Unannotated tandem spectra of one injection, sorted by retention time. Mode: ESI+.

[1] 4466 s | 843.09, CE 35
m/z,Rel. Int.
424.258,10
452.346,12
493.479,12
496.228,7
528.073,6
552.199,22
662.415,6
725.829,17
732.320,36
804.702,47
806.684,42
811.133,21
824.297,100
834.812,26

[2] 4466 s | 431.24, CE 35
m/z,Rel. Int.
178.115,24
227.214,14
247.178,13
253.306,12
265.219,60
301.252,19
325.282,15
342.913,77
359.172,44
371.224,24
382.217,69
395.006,35
413.149,100
415.379,30

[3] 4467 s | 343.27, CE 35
m/z,Rel. Int.
325.245,100

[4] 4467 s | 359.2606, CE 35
m/z,Rel. Int.
251.317,6
265.307,6
269.309,4
323.284,5
341.194,100

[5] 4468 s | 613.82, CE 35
m/z,Rel. Int.
236.070,15
449.412,38
466.192,23
469.778,26
492.148,24
530.386,23
540.669,12
546.306,23
578.527,60
594.576,31
596.099,100

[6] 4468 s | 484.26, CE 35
m/z,Rel. Int.
336.348,100
354.380,9
362.219,15
467.224,4

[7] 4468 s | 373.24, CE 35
m/z,Rel. Int.
145.135,4
148.890,6
161.199,6
210.961,5
227.006,6
282.970,51
291.359,6
309.134,7
324.115,5
337.804,6
341.179,5
355.335,100
356.334,6
364.001,11

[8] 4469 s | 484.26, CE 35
m/z,Rel. Int.
336.338,100
354.082,6
362.368,13

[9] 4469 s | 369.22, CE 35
m/z,Rel. Int.
193.011,20
207.043,19
211.085,22
221.051,22
239.115,41
253.156,21
267.238,49
279.213,26
281.111,100
287.902,24
327.189,36
337.286,18
350.786,40
351.399,93

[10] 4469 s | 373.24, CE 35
m/z,Rel. Int.
161.062,7
163.132,4
172.832,4
179.030,3
228.993,3
236.091,4
279.284,11
282.926,8
313.049,8
327.064,4
342.126,7
355.119,100
356.124,7
356.888,3

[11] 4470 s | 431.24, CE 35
m/z,Rel. Int.
207.076,27
259.182,23
268.001,29
272.277,19
283.107,19
303.125,18
311.366,31
327.381,26
343.381,22
351.114,20
378.230,26
395.303,34
397.350,34
413.241,100

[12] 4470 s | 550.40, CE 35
m/z,Rel. Int.
369.941,3
392.180,5
411.229,4
412.149,3
429.995,4
478.161,6
507.346,11
514.499,40
532.408,100

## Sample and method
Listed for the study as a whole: food metagenome, blank sample
MS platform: LTQ-FT (Thermo Fisher Scientific)
This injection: food: Honey; organism: food metagenome
Study: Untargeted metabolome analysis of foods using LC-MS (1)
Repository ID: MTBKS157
